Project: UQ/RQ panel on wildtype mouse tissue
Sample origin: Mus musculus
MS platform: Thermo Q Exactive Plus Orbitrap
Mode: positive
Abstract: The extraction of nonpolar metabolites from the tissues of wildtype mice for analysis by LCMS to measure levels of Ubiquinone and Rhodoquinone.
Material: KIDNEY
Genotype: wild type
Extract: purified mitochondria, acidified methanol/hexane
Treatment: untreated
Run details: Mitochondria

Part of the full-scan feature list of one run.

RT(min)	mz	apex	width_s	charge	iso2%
10.32	740.795	3.2e4	3	-	-
10.32	890.607	7.9e4	2	-	-
10.33	797.543	9.6e4	2	-	-
10.33	852.559	7.8e4	40	-	-
10.33	826.565	4.4e4	3	-	-
10.33	858.496	8.3e4	8	-	-
10.33	831.705	4.1e4	2	-	-
10.33	799.663	6.6e4	1	-	-
10.33	824.449	4.6e4	2	-	-
10.33	806.690	4.4e4	15	-	-
10.33	886.729	3.8e4	22	-	-
10.33	940.461	3.5e4	3	-	-
10.33	968.480	3.3e4	5	-	-
10.33	879.571	3.2e4	6	-	-
10.34	740.621	6.2e4	2	-	-
10.34	927.521	3.4e4	1	-	-
10.34	832.252	4.0e4	3	-	-
10.34	868.464	5.0e4	2	-	-
10.35	770.520	1.2e5	1	-	-
10.35	890.581	6.4e4	1	-	-
10.35	940.470	3.5e4	6	-	-
10.35	949.503	4.2e4	6	-	-
10.36	797.530	7.9e4	1	-	-
10.36	734.673	6.1e4	24	1	-
10.36	868.448	4.3e4	1	-	-
10.36	935.541	3.4e4	3	-	-
10.36	798.533	7.0e4	5	-	-
10.36	892.489	4.0e4	5	-	-
10.36	926.540	3.9e4	2	-	-
10.36	789.506	7.4e4	21	-	-
10.36	966.478	4.4e4	3	-	-
10.37	858.514	8.8e4	2	-	-
10.37	763.490	4.3e4	2	-	-
10.37	824.463	4.8e4	2	-	-
10.37	770.519	1.2e5	1	-	-
10.37	939.451	3.4e4	3	-	-
10.37	924.741	5.1e4	60	1	-
10.37	965.478	4.7e4	5	-	-
10.38	861.540	6.3e4	2	-	-
10.38	899.727	4.6e4	4	-	-
10.38	833.239	3.7e4	35	-	-
10.38	663.452	5.5e4	71	-	-
10.39	892.493	4.1e4	1	-	-
10.39	868.450	5.5e4	6	-	-
10.39	766.825	3.3e4	2	-	-
10.39	858.491	8.7e4	1	-	-
10.39	856.572	7.4e4	1	-	-
10.39	799.534	3.8e4	6	-	-
10.40	826.558	3.4e4	2	-	-
10.40	824.454	4.2e4	1	1	-
10.40	940.459	3.8e4	2	-	-
10.40	914.568	3.8e4	2	-	-
10.41	770.519	1.1e5	1	-	-
10.41	856.598	7.9e4	2	-	-
10.41	890.607	6.7e4	1	-	-
10.41	771.494	5.3e4	3	-	-
10.41	899.739	4.2e4	3	-	-
10.41	858.513	1.0e5	2	-	-
10.41	926.522	5.1e4	2	-	-
10.41	826.571	3.8e4	1	-	-
10.42	874.473	5.9e4	11	-	-
10.42	606.550	5.0e4	27	-	-
10.42	832.239	4.2e4	1	-	-
10.42	788.501	9.6e4	4	-	-
10.42	799.680	6.3e4	18	-	-
10.43	927.524	3.9e4	11	-	-
10.43	824.441	4.7e4	2	-	-
10.43	966.480	4.2e4	6	-	-
10.43	927.531	3.7e4	2	-	-
10.43	968.484	3.4e4	4	-	-
10.43	770.564	1.0e5	1	-	-
10.43	944.484	5.1e4	19	-	-
10.43	832.246	4.1e4	3	-	-
10.43	949.507	3.9e4	4	-	-
10.43	770.535	1.0e5	1	-	-
10.43	824.455	4.2e4	2	-	-
10.43	773.516	3.8e4	1	-	-
10.44	864.446	3.2e4	9	-	-
10.44	914.593	4.0e4	2	-	-
10.44	771.580	3.8e4	3	-	-
10.44	935.533	3.6e4	8	-	-
10.44	914.568	3.7e4	11	-	-
10.44	782.678	3.5e4	1	-	-
10.44	890.581	6.6e4	2	-	-
10.44	875.472	4.1e4	2	-	-
10.45	939.463	3.5e4	17	-	-
10.45	879.562	3.2e4	1	-	-
10.45	779.560	1.1e5	51	-	-
10.45	858.493	8.7e4	4	-	-
10.45	831.583	4.8e4	1	-	-
10.45	869.548	3.5e4	3	-	-
10.45	870.559	3.3e4	5	-	-
10.46	890.606	7.6e4	5	-	-
10.46	931.582	3.6e4	7	-	-
10.46	844.512	3.4e4	2	-	-
10.47	788.502	8.9e4	2	-	-
10.47	771.515	4.1e4	1	-	-
10.47	740.621	4.1e4	1	-	-
10.47	817.709	9.0e4	33	-	-
10.47	797.529	8.8e4	3	-	-
10.48	730.573	4.3e4	9	-	-
10.48	861.538	6.6e4	3	-	-
10.48	824.443	4.2e4	2	-	-
10.48	770.537	1.1e5	2	-	-
10.48	773.516	4.0e4	3	-	-
10.48	857.570	3.9e4	1	-	-
10.49	844.504	4.3e4	1	-	-
10.49	940.463	3.5e4	5	-	-
10.49	926.530	5.0e4	15	-	-
10.49	771.493	4.5e4	3	-	-
10.49	908.613	4.4e4	8	-	-
10.49	891.592	3.2e4	5	-	-
10.49	831.581	4.9e4	1	-	-
10.49	899.728	3.7e4	1	-	-
10.49	858.514	9.4e4	2	-	-
10.49	861.548	5.2e4	1	-	-
10.49	899.739	4.4e4	4	-	-
10.50	664.467	4.3e4	1	-	-
10.50	770.566	1.2e5	23	-	-
10.50	798.531	6.3e4	6	-	-
10.50	868.449	4.4e4	1	-	-
10.50	893.505	3.3e4	8	-	-
10.50	844.520	3.5e4	1	-	-
10.50	797.544	7.7e4	2	-	-
10.51	868.462	4.2e4	1	-	-
10.51	924.747	3.8e4	1	-	-
10.51	965.483	5.3e4	7	-	-
10.51	853.554	3.7e4	14	-	-
10.52	892.504	4.9e4	2	-	-
10.52	832.251	4.5e4	5	-	-
10.52	773.531	4.2e4	2	-	-
10.52	771.516	4.9e4	3	-	-
10.52	868.448	4.2e4	1	-	-
10.53	826.566	4.1e4	4	-	-
10.53	967.477	3.3e4	15	-	-
10.53	861.537	6.2e4	4	-	-
10.53	740.620	3.8e4	3	-	-
10.53	822.625	8.5e4	25	-	-
10.53	824.459	4.0e4	6	-	-
10.54	831.558	4.0e4	1	-	-
10.54	857.599	4.2e4	2	-	-
10.54	823.608	3.2e4	1	-	-
10.55	854.581	5.2e4	11	-	-
10.55	797.546	7.6e4	2	-	-
10.55	892.495	4.3e4	2	-	-
10.56	841.576	4.5e4	15	-	-
10.56	798.529	6.2e4	4	-	-
10.56	868.454	4.7e4	3	-	-
10.56	870.554	3.3e4	5	-	-
10.56	722.506	3.2e4	1	-	-
10.56	858.493	9.9e4	3	-	-
10.56	875.724	3.9e4	11	-	-
10.56	806.690	3.4e4	4	-	-
10.56	857.576	3.7e4	8	-	-
10.57	935.531	3.6e4	7	-	-
10.57	773.534	4.4e4	1	-	-
10.57	771.581	4.3e4	6	-	-
10.57	926.543	4.1e4	1	-	-
10.57	826.569	4.0e4	2	1	-
10.57	824.607	4.1e4	9	-	-
10.57	772.577	6.6e4	2	-	-
10.57	899.734	4.4e4	4	-	-
10.57	848.607	3.8e4	5	-	-
10.58	771.512	3.5e4	2	-	-
10.58	874.474	5.5e4	15	-	-
10.58	607.508	4.4e4	12	-	-
10.59	899.727	4.0e4	2	-	-
10.59	773.542	3.7e4	1	-	-
10.59	892.499	4.2e4	3	-	-
10.60	771.526	3.7e4	1	-	-
10.60	826.554	3.4e4	1	1	-
10.60	772.530	8.1e4	5	-	-
10.60	832.239	4.1e4	1	-	-
10.60	927.519	4.0e4	2	-	-
10.60	848.604	3.4e4	2	-	-
10.60	856.570	7.8e4	14	-	-
10.61	831.697	3.9e4	11	-	-
10.61	858.512	1.1e5	5	-	-
10.61	965.489	4.4e4	2	-	-
10.61	868.467	4.1e4	4	-	-
10.61	773.524	3.9e4	1	-	-
10.61	824.620	3.6e4	1	-	-
10.62	858.490	8.7e4	4	-	-
10.62	927.537	3.8e4	2	-	-
10.62	854.580	5.1e4	3	-	-
10.63	719.541	3.4e4	20	-	-
10.63	832.250	4.2e4	4	-	-
10.63	846.544	3.8e4	14	-	-
10.63	927.522	3.8e4	3	-	-
10.64	844.515	3.2e4	3	-	-
10.64	826.554	3.3e4	1	-	-
10.64	868.447	3.8e4	3	-	-
10.64	772.579	7.8e4	1	-	-
10.64	861.541	7.1e4	7	-	-
10.64	831.577	5.7e4	3	-	-
10.64	875.480	3.6e4	2	-	-
10.64	893.512	3.3e4	4	-	-
10.64	771.513	3.3e4	3	-	-
10.65	773.516	4.1e4	3	-	-
10.65	824.610	3.6e4	10	-	-
